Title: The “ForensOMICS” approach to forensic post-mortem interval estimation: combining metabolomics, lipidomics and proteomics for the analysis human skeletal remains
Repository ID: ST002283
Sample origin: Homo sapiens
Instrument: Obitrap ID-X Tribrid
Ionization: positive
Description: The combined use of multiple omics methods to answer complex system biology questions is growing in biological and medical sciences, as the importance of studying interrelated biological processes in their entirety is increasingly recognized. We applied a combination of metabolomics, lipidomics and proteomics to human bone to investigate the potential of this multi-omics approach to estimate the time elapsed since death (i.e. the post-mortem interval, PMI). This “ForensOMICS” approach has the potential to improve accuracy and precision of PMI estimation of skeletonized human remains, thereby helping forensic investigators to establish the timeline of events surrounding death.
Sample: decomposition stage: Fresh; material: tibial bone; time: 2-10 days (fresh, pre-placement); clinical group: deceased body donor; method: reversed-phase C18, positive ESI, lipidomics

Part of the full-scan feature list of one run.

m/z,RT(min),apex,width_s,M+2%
654.4959,3.28,6.8e5,11,-
691.5136,3.31,1.4e6,5,-
1038.7805,3.31,1.0e6,8,-
716.5303,3.31,7.2e5,5,-
542.4434,3.33,9.5e5,10,-
688.5005,3.34,1.1e6,5,-
502.4124,3.37,1.4e6,7,-
660.5432,3.37,1.3e6,11,-
688.5735,3.37,1.1e6,10,-
554.0611,3.37,1.0e6,3,-
665.4984,3.37,8.8e5,10,-
714.5170,3.37,8.6e5,6,-
584.4387,3.37,7.8e5,3,-
539.3859,3.37,7.6e5,10,-
568.4804,3.37,7.4e5,6,-
714.5530,3.37,7.1e5,8,-
696.5788,3.37,6.9e5,18,-
715.5200,3.37,6.7e5,5,-
493.6524,3.37,5.9e5,2,-
530.4433,3.38,3.4e6,7,-
467.3754,3.38,5.5e5,10,-
507.3676,3.39,1.2e6,9,-
597.7531,3.43,5.6e5,23,-
483.3785,3.44,4.0e6,6,-
686.5586,3.44,2.4e6,13,-
714.5897,3.44,1.5e6,14,-
556.4588,3.45,3.7e6,11,8
533.3833,3.45,1.6e6,11,-
524.4540,3.45,7.0e5,6,-
529.4310,3.45,6.1e5,10,-
528.4279,3.49,1.7e6,11,-
686.5219,3.49,9.8e5,11,-
493.3908,3.49,6.1e5,11,-
684.5424,3.50,9.2e5,15,-
950.7286,3.50,7.7e5,6,-
712.5384,3.50,6.8e5,10,-
712.5743,3.50,6.0e5,19,-
534.3876,3.51,9.6e5,13,-
684.5065,3.51,6.7e5,10,-
461.3654,3.53,7.1e5,7,-
